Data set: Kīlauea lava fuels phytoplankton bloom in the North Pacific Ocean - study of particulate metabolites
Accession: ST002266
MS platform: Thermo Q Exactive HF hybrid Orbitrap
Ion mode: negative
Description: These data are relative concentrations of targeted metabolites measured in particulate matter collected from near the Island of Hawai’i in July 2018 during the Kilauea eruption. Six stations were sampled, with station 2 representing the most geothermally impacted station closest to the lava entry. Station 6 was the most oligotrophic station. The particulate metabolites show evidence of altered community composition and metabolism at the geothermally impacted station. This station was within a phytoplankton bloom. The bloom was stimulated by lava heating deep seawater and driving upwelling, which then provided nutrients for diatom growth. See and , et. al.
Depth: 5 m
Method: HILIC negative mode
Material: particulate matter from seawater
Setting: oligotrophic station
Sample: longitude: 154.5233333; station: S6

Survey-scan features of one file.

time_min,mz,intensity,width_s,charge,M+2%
11.12,132.056,1.6e5,4,-,-
11.12,145.051,1.4e5,6,-,-
11.12,210.938,1.3e5,21,-,-
11.12,92.024,1.2e5,6,-,-
11.12,91.029,1.1e5,4,-,-
11.12,157.051,7.4e4,9,-,-
11.12,148.051,5.8e4,7,-,-
11.12,98.024,5.1e4,7,-,-
11.12,131.035,4.9e4,6,-,-
11.12,239.113,3.1e4,6,-,-
11.12,198.908,3.0e4,5,-,-
11.13,168.924,1.1e5,14,-,-
11.13,130.027,7.4e4,11,-,-
11.13,157.997,5.3e4,5,-,-
11.13,233.155,3.9e4,5,-,-
11.13,199.170,3.0e4,6,-,-
11.15,79.956,1.4e5,13,-,-
11.15,110.933,1.4e5,31,-,-
11.15,180.812,1.2e5,20,-,-
11.15,95.975,8.5e4,7,-,-
11.15,226.916,5.3e4,9,-,-
11.15,214.783,5.0e4,19,-,-
11.15,61.009,4.6e4,8,-,-
11.15,230.955,4.3e4,10,-,-
11.15,182.810,4.3e4,11,-,-
11.15,404.560,4.2e4,11,-,-
11.15,212.936,3.8e4,9,-,-
11.16,151.950,1.5e5,23,-,-
11.16,96.953,1.1e5,26,-,-
11.16,224.918,8.3e4,23,-,-
11.16,242.080,7.4e4,9,-,-
11.16,193.973,6.1e4,21,-,-
11.16,171.138,4.4e4,12,-,-
11.18,152.947,3.0e5,36,-,-
11.18,292.073,5.1e4,9,-,-
11.18,133.017,4.8e4,7,-,-
11.18,72.992,4.6e4,15,-,-
11.19,60.870,2.1e5,9,-,-
11.19,214.081,1.3e5,10,-,-
11.19,61.027,9.5e4,5,-,-
11.19,176.956,4.3e4,8,-,-
11.19,127.025,3.1e4,8,-,-
11.21,135.006,5.4e4,16,-,-
11.23,211.939,4.3e4,20,-,-
11.23,239.140,4.0e4,8,-,-
11.24,60.869,1.9e5,5,-,-
11.24,159.067,4.1e4,10,-,-
11.24,117.928,3.9e4,11,-,-
11.24,211.282,3.9e4,10,-,-
11.26,96.976,1.3e5,12,-,-
11.26,130.983,4.7e4,27,-,-
11.26,175.031,4.4e4,6,-,-
11.27,214.080,1.4e5,15,-,-
11.27,94.963,5.4e4,9,-,-
11.27,135.982,4.9e4,14,-,-
11.27,114.901,4.6e4,14,-,-
11.27,97.972,3.3e4,7,-,-
11.29,174.940,5.8e4,14,-,-
11.31,180.942,5.6e4,17,-,-
11.32,94.924,5.3e4,7,-,-
11.32,112.998,4.3e4,17,-,-
11.32,239.113,3.6e4,13,-,-
11.34,112.985,7.7e4,56,-,-
11.34,213.784,4.0e4,5,-,-
11.35,127.896,9.9e4,25,-,-
11.35,188.903,5.0e4,15,-,-
11.35,78.958,3.4e4,8,-,-
11.35,157.000,3.4e4,7,-,-
11.37,61.010,6.5e4,11,-,-
11.37,283.630,4.9e4,34,-,-
11.37,136.957,4.0e4,14,-,-
11.38,60.974,6.8e4,8,-,-
11.38,117.091,6.0e4,21,-,-
11.38,149.962,4.5e4,25,-,-
11.40,138.032,5.3e4,8,-,-
11.42,161.045,7.4e4,16,-,-
11.43,117.928,4.6e4,7,-,-
11.43,135.960,3.8e4,9,-,-
11.45,284.268,5.3e4,12,-,-
11.46,138.019,1.1e5,18,-,-
11.46,404.560,9.2e4,14,-,-
11.46,128.034,7.3e4,11,-,-
11.46,117.018,7.2e4,33,-,-
11.46,96.984,7.1e4,50,-,-
11.46,98.024,6.2e4,24,-,-
11.46,199.170,5.7e4,14,-,-
11.48,116.927,2.9e5,80,-,-
11.48,96.976,1.9e5,25,-,-
11.48,131.035,1.2e5,14,-,-
11.48,168.015,7.8e4,11,-,-
11.48,60.967,7.3e4,17,-,-
11.48,118.040,7.3e4,21,-,-
11.48,185.041,7.1e4,7,-,-
11.48,171.138,5.8e4,10,-,-
11.49,127.050,1.2e5,10,-,-
11.49,191.056,1.2e5,7,-,-
11.49,152.926,1.1e5,75,-,-
11.49,129.055,3.7e4,7,-,-
11.51,96.959,1.9e5,42,-,-
11.51,189.077,4.9e4,5,-,-
